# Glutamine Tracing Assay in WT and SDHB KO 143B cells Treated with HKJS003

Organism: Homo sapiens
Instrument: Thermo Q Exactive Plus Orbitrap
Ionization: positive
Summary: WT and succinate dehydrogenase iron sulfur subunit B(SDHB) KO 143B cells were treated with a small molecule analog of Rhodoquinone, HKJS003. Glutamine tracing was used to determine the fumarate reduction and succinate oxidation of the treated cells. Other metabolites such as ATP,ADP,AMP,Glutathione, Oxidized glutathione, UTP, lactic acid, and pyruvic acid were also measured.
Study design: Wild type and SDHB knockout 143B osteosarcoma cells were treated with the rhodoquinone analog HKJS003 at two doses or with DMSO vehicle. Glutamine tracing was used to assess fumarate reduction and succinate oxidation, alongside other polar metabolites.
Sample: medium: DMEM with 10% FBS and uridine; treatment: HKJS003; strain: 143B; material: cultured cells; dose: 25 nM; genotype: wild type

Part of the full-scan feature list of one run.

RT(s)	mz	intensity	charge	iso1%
779	180.067	3.0e4	-	-
781	130.164	7.3e4	-	-
781	246.170	4.5e4	-	-
781	317.047	4.3e4	-	-
781	180.150	3.5e4	-	-
781	122.060	3.5e4	-	-
781	222.149	3.3e4	-	-
782	213.075	6.5e4	-	-
782	138.055	3.9e4	-	-
782	526.432	3.4e4	-	-
782	116.053	3.2e4	-	-
784	151.035	2.7e5	-	-
784	193.123	5.2e4	-	-
784	399.250	5.0e4	-	-
784	118.091	3.9e4	-	-
785	130.154	6.9e4	-	-
785	108.058	4.7e4	-	-
785	222.921	3.6e4	-	-
786	130.164	8.6e4	-	-
786	120.066	4.8e4	-	-
786	186.185	3.0e4	-	-
788	167.082	3.9e4	-	-
788	182.154	3.7e4	-	-
789	232.170	4.7e4	-	-
789	212.212	4.3e4	-	-
789	394.353	4.0e4	-	-
789	272.186	4.0e4	-	-
789	144.066	3.3e4	-	-
789	169.086	3.2e4	-	-
791	104.107	3.8e5	-	-
791	179.143	3.1e4	-	-
791	98.080	3.1e4	-	-
791	333.300	2.8e4	-	-
791	420.332	2.8e4	-	-
791	154.134	2.7e4	-	-
792	74.095	1.4e5	-	-
792	133.101	6.2e4	-	-
792	87.094	4.5e4	-	-
792	141.066	4.4e4	-	-
792	186.912	4.1e4	-	-
794	262.907	4.4e4	-	-
794	167.093	3.2e4	-	-
795	168.946	9.3e4	-	-
795	133.105	4.6e4	-	-
795	159.100	4.3e4	-	-
795	102.055	4.2e4	-	-
795	242.907	3.8e4	-	-
795	199.170	3.7e4	-	-
795	184.986	3.6e4	-	-
795	242.999	3.6e4	-	-
795	118.083	3.6e4	-	-
795	120.091	3.5e4	-	-
795	210.113	3.3e4	-	-
795	186.124	2.7e4	-	-
795	164.070	2.5e4	-	-
797	212.165	3.3e4	-	-
797	127.112	3.1e4	-	-
798	222.921	4.3e4	-	-
798	240.143	4.0e4	-	-
798	228.171	2.9e4	-	-
799	74.098	3.3e5	1	13
799	130.164	8.7e4	-	-
799	108.057	5.9e4	-	-
799	118.091	4.8e4	-	-
799	120.066	4.0e4	-	-
799	126.055	3.8e4	-	-
799	166.098	3.6e4	-	-
799	145.142	3.4e4	-	-
801	253.180	3.9e4	-	-
801	217.950	3.0e4	-	-
802	74.095	1.4e5	-	-
802	274.201	3.3e4	-	-
804	130.155	7.9e4	-	-
804	133.099	4.8e4	-	-
804	164.144	4.2e4	-	-
805	189.135	1.6e5	-	-
805	222.149	4.0e4	-	-
805	131.070	3.7e4	-	-
805	116.053	3.4e4	-	-
805	160.097	3.1e4	-	-
807	130.154	8.9e4	-	-
807	75.103	4.2e4	-	-
807	256.263	3.2e4	-	-
807	172.112	2.7e4	-	-
808	122.060	5.0e4	-	-
808	165.128	2.9e4	-	-
808	183.113	2.8e4	-	-
810	137.059	3.1e4	-	-
810	198.124	2.9e4	-	-
810	228.196	2.6e4	-	-
811	165.091	3.4e4	-	-
812	104.107	2.1e5	-	-
812	267.232	3.2e4	-	-
814	135.117	3.7e4	-	-
814	283.263	3.2e4	-	-
814	117.960	3.1e4	-	-
814	197.009	3.1e4	-	-
814	131.082	2.8e4	-	-
815	438.379	5.1e4	-	-
815	394.353	3.8e4	-	-
815	375.938	3.2e4	-	-
815	242.999	2.9e4	-	-
817	391.284	5.4e4	-	-
817	196.170	4.5e4	-	-
817	106.053	4.0e4	-	-
817	214.180	3.8e4	-	-
817	205.004	3.5e4	-	-
817	168.946	3.4e4	-	-
817	120.091	3.3e4	-	-
817	93.070	3.3e4	-	-
817	116.144	2.7e4	-	-
818	167.082	3.5e4	-	-
818	217.950	3.2e4	-	-
818	246.170	2.9e4	-	-
820	252.163	1.6e5	-	-
820	118.091	4.6e4	-	-
820	171.157	3.7e4	-	-
820	150.103	2.8e4	-	-
821	198.113	3.7e4	-	-
821	225.149	3.7e4	-	-
821	227.128	3.5e4	-	-
823	250.051	4.2e4	-	-
823	240.143	3.5e4	-	-
824	252.665	4.4e4	-	-
824	186.124	3.8e4	-	-
826	184.889	4.8e4	-	-
826	165.049	3.1e4	-	-
826	210.149	2.8e4	-	-
826	213.112	2.8e4	-	-
826	152.118	2.7e4	-	-
827	482.405	3.7e4	-	-
827	283.227	3.4e4	-	-
827	89.073	3.3e4	-	-
827	103.051	3.2e4	-	-
827	102.055	3.2e4	-	-
828	74.103	5.6e4	-	-
828	253.216	4.5e4	-	-
828	84.056	4.3e4	-	-
828	199.170	3.2e4	-	-
831	130.154	9.2e4	-	-
831	105.070	4.4e4	-	-
831	117.111	3.5e4	-	-
831	242.999	3.4e4	-	-
831	150.027	3.2e4	-	-
831	210.113	3.1e4	-	-
831	237.164	2.9e4	-	-
833	205.004	3.2e4	-	-
833	126.055	3.0e4	-	-
833	265.216	2.8e4	-	-
833	154.134	2.5e4	-	-
834	219.983	3.7e4	-	-
834	165.139	2.9e4	-	-
836	133.080	3.9e4	-	-
836	206.118	3.2e4	-	-
837	74.095	1.3e5	-	-
837	130.155	6.2e4	-	-
837	377.229	3.4e4	-	-
837	173.137	3.4e4	-	-
837	179.143	3.1e4	-	-
837	165.128	3.0e4	-	-
839	99.045	4.1e4	-	-
839	171.157	3.6e4	-	-
839	167.093	3.3e4	-	-
839	761.221	3.1e4	-	-
840	228.171	3.5e4	-	-
841	436.342	4.3e4	-	-
841	160.097	3.7e4	-	-
841	217.950	3.2e4	-	-
841	93.070	2.9e4	-	-
844	198.124	2.8e4	-	-
846	236.957	5.6e4	-	-
846	311.295	4.4e4	-	-
846	179.107	3.2e4	-	-
846	184.986	3.2e4	-	-
846	85.065	3.1e4	-	-
846	230.139	3.0e4	-	-
847	157.086	3.6e4	-	-
847	300.253	3.1e4	-	-
847	78.956	2.8e4	-	-
849	108.058	6.2e4	-	-
849	153.077	4.0e4	-	-
849	148.087	3.5e4	-	-
849	100.040	3.2e4	-	-
849	170.093	2.7e4	-	-
850	172.112	3.9e4	-	-
850	400.244	3.2e4	-	-
850	265.216	3.0e4	-	-
852	141.066	3.8e4	-	-
852	165.091	3.4e4	-	-
852	102.055	3.2e4	-	-
852	198.113	3.0e4	-	-
853	104.107	3.3e5	-	-
853	118.091	5.3e4	-	-
853	96.056	2.7e4	-	-
854	187.097	3.2e4	-	-
854	148.076	2.8e4	-	-
856	164.071	3.2e4	-	-
856	179.143	3.1e4	-	-
857	611.185	4.3e4	-	-
857	394.353	4.0e4	-	-
857	219.983	3.9e4	-	-
857	436.342	3.5e4	-	-
857	126.055	3.1e4	-	-
859	178.086	4.7e4	-	-
859	229.236	3.9e4	-	-
859	103.051	3.7e4	-	-
859	228.171	3.5e4	-	-
860	73.029	4.1e4	-	-
860	118.083	3.5e4	-	-
860	221.154	2.7e4	-	-
862	74.095	1.3e5	-	-
862	216.123	3.5e4	-	-
862	161.096	3.4e4	-	-
862	122.060	3.3e4	-	-
862	181.134	2.8e4	-	-
863	212.212	3.8e4	-	-
863	186.124	3.5e4	-	-
863	155.082	3.5e4	-	-
863	201.112	3.3e4	-	-
863	165.091	3.2e4	-	-
863	186.185	3.0e4	-	-
865	118.091	4.2e4	-	-
865	135.117	3.9e4	-	-
865	172.112	3.9e4	-	-
865	200.201	3.9e4	-	-
865	168.113	3.5e4	-	-
865	198.149	3.4e4	-	-
866	150.027	4.6e4	-	-
866	210.113	4.1e4	-	-
866	304.176	4.0e4	-	-
866	142.142	3.9e4	-	-
866	117.960	3.4e4	-	-
868	130.154	8.5e4	-	-
868	139.112	3.1e4	-	-
869	130.166	4.6e4	-	-
869	358.234	2.6e4	-	-
870	227.128	4.7e4	-	-
870	330.073	3.4e4	-	-
870	294.228	3.2e4	-	-
870	173.137	3.2e4	-	-
870	197.129	3.0e4	-	-
870	84.064	3.0e4	-	-
870	162.091	2.9e4	-	-
872	265.216	3.7e4	-	-
872	170.093	3.6e4	-	-
872	145.142	3.4e4	-	-
872	229.236	2.9e4	-	-
873	170.129	3.2e4	-	-
875	151.035	3.5e5	-	-
875	130.155	8.6e4	-	-
875	226.937	4.4e4	-	-
875	246.170	3.0e4	-	-
878	289.274	2.9e4	-	-
879	93.070	4.0e4	-	-
879	118.091	4.0e4	-	-
879	219.989	3.2e4	-	-
879	436.342	3.0e4	-	-
879	267.232	3.0e4	-	-
879	283.263	2.9e4	-	-
882	150.128	4.4e4	-	-
882	171.157	4.1e4	-	-
882	300.253	3.5e4	-	-
883	178.159	4.9e4	-	-
883	242.907	3.4e4	-	-
883	761.220	3.3e4	-	-
885	350.327	3.7e4	-	-
885	148.087	3.6e4	-	-
885	452.881	2.8e4	-	-
886	184.986	3.4e4	-	-
888	475.957	3.2e4	-	-
888	180.904	3.0e4	-	-
889	379.969	3.5e4	-	-
889	283.227	3.5e4	-	-
889	239.128	3.0e4	-	-
889	165.049	3.0e4	-	-
891	314.105	4.2e4	-	-
891	106.087	4.1e4	-	-
892	108.058	6.2e4	-	-
892	159.100	3.3e4	-	-
894	119.086	8.5e4	-	-
894	96.056	3.3e4	-	-
894	78.956	3.2e4	-	-
895	74.095	1.5e5	-	-
895	210.149	3.4e4	-	-
895	253.216	2.9e4	-	-
896	117.066	4.8e4	-	-
896	229.236	4.0e4	-	-
898	164.070	2.9e4	-	-
899	150.128	4.6e4	-	-
899	160.097	4.1e4	-	-
899	117.960	3.5e4	-	-
899	206.118	3.4e4	-	-
899	145.142	3.4e4	-	-
901	165.128	4.2e4	-	-
901	122.085	3.6e4	-	-
902	152.036	5.0e4	-	-
902	115.076	3.3e4	-	-
902	330.073	3.3e4	-	-
902	217.950	2.8e4	-	-
904	169.097	4.7e4	-	-
904	137.065	3.9e4	-	-
904	83.050	3.7e4	-	-
904	186.124	3.6e4	-	-
904	74.118	3.5e4	-	-
904	151.076	3.4e4	-	-
904	120.091	3.2e4	-	-
904	436.342	3.0e4	-	-
905	452.881	4.7e4	-	-
905	139.112	3.4e4	-	-
905	256.984	3.2e4	-	-
905	149.133	2.8e4	-	-
905	144.077	2.7e4	-	-
907	166.134	3.0e4	-	-
908	197.129	3.4e4	-	-
910	150.078	4.3e4	-	-
910	183.113	3.4e4	-	-
911	74.095	1.2e5	-	-
911	253.180	4.4e4	-	-
911	99.045	4.1e4	-	-
911	216.123	3.9e4	-	-
911	241.144	3.7e4	-	-
911	222.149	3.5e4	-	-
912	611.185	4.7e4	-	-
912	219.983	4.3e4	-	-
914	222.921	4.3e4	-	-
914	168.946	4.3e4	-	-
914	144.066	4.2e4	-	-
914	227.128	4.0e4	-	-
914	182.154	3.6e4	-	-
914	350.326	2.5e4	-	-
915	118.091	4.5e4	-	-
915	165.102	4.5e4	-	-
915	107.061	4.0e4	-	-
915	155.082	3.6e4	-	-
915	198.113	3.5e4	-	-
915	164.144	3.5e4	-	-
917	155.921	3.8e4	-	-
917	394.353	2.6e4	-	-
918	159.169	1.2e5	-	-
918	179.990	3.1e4	-	-
920	108.058	6.8e4	-	-
920	165.128	3.4e4	-	-
921	172.112	3.8e4	-	-
921	88.079	3.7e4	-	-
921	177.128	3.5e4	-	-
921	149.082	2.9e4	-	-
923	185.154	3.6e4	-	-
923	105.063	3.3e4	-	-
924	153.077	5.1e4	-	-
924	232.170	4.3e4	-	-
924	100.040	3.9e4	-	-
924	78.956	3.1e4	-	-
925	119.086	7.9e4	-	-
925	84.064	3.6e4	-	-
925	171.157	3.5e4	-	-
925	117.111	3.5e4	-	-
925	126.075	3.5e4	-	-
925	165.091	3.5e4	-	-
927	180.904	2.9e4	-	-
928	214.180	4.2e4	-	-
930	294.227	3.4e4	-	-
931	166.117	5.3e4	-	-
931	162.091	3.1e4	-	-
931	120.056	3.1e4	-	-
931	134.097	2.7e4	-	-
934	119.086	9.8e4	-	-
934	196.133	5.1e4	-	-
934	135.117	3.7e4	-	-
934	230.139	3.5e4	-	-
934	150.103	3.1e4	-	-
934	126.055	2.9e4	-	-
936	133.101	4.6e4	-	-
936	212.212	4.3e4	-	-
936	96.056	4.1e4	-	-
937	283.227	4.1e4	-	-
937	85.065	3.9e4	-	-
937	253.216	3.2e4	-	-
937	210.149	3.0e4	-	-
938	227.128	3.1e4	-	-
938	201.160	2.5e4	-	-
940	131.082	3.1e4	-	-
940	165.139	3.0e4	-	-
941	108.058	6.3e4	-	-
941	198.113	4.3e4	-	-
941	122.085	3.6e4	-	-
941	212.165	3.5e4	-	-
941	265.216	3.5e4	-	-
941	179.990	3.4e4	-	-
943	182.154	4.1e4	-	-
943	222.149	3.4e4	-	-
943	74.077	3.2e4	-	-
944	761.220	3.3e4	-	-
944	210.113	3.2e4	-	-
946	611.185	4.1e4	-	-
946	145.142	3.5e4	-	-
947	130.154	9.0e4	-	-
947	130.166	3.9e4	-	-
947	185.154	3.9e4	-	-
947	196.181	3.7e4	-	-
947	162.091	3.4e4	-	-
